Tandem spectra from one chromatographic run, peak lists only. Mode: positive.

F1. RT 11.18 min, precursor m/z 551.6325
188.038:40 200.955:51 213.940:37 216.923:53 231.033:38 233.023:36 251.055:38 297.161:56 327.213:59 345.150:35 355.032:37 416.993:37 427.450:40 551.631:100

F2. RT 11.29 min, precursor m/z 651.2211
190.017:28 190.044:14 191.073:14 206.900:14 216.922:27 219.102:17 226.954:22 233.022:16 297.284:16 302.074:17 337.104:100 338.109:18 368.350:14 633.046:16

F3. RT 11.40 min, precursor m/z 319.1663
104.006:13 135.003:13 135.072:12 143.000:12 212.104:16 213.113:33 236.107:19 237.113:13 263.129:17 264.144:17 278.144:20 280.305:12 302.143:18 319.165:100

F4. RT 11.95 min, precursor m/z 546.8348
99.042:52 126.112:52 181.061:60 190.121:51 205.985:55 216.922:100 226.956:77 252.898:50 271.015:56 285.840:52 293.918:51 337.108:59 415.028:48 502.993:48

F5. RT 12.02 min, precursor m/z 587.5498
90.976:17 97.082:16 130.157:18 169.789:17 182.930:16 200.952:21 213.011:16 226.954:16 260.843:20 272.138:20 354.138:17 459.317:29 459.350:17 587.549:100

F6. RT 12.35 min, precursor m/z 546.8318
162.991:37 208.891:50 216.924:100 226.954:88 232.910:40 234.953:33 264.854:41 275.008:43 283.271:35 288.950:41 302.026:37 329.951:37 353.842:41 498.047:36

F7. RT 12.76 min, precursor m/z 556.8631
82.944:55 90.980:100 123.940:47 148.937:52 159.160:53 181.088:45 199.139:56 216.923:96 217.045:49 233.027:45 273.120:68 286.035:71 290.913:48 485.871:46

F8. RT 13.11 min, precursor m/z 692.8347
90.979:21 158.964:15 163.004:13 216.923:47 218.922:39 226.952:100 241.009:11 294.943:17 313.988:11 328.084:11 352.898:23 353.902:14 366.799:12 420.878:16

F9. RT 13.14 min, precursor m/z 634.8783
90.976:16 158.968:38 163.128:9 226.953:100 244.951:10 284.296:9 284.906:9 325.984:10 362.929:10 363.912:9 429.169:9 439.167:11 441.963:10 535.347:12

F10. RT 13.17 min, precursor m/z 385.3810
86.097:9 135.083:9 172.091:10 179.119:10 200.038:10 221.138:13 248.103:11 269.247:9 287.132:9 324.328:100 325.333:14 326.336:9 347.185:9 350.266:10

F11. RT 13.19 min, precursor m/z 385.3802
129.132:11 145.076:11 168.987:12 230.973:10 237.112:10 238.136:9 257.104:13 261.113:10 265.153:15 272.145:11 299.166:9 324.326:100 325.328:21 326.333:19

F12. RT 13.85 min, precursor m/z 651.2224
337.106:100 338.106:12 339.208:12 342.868:16 384.785:12 386.781:15 395.955:11 414.873:14 472.840:12 473.030:11 530.138:13 553.956:14 556.955:11 587.696:14

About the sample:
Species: Porites
Instrument: maXis
Study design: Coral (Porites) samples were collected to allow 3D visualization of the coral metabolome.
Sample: material: coral tissue
Title: 3D Coral Metabolomics
Repository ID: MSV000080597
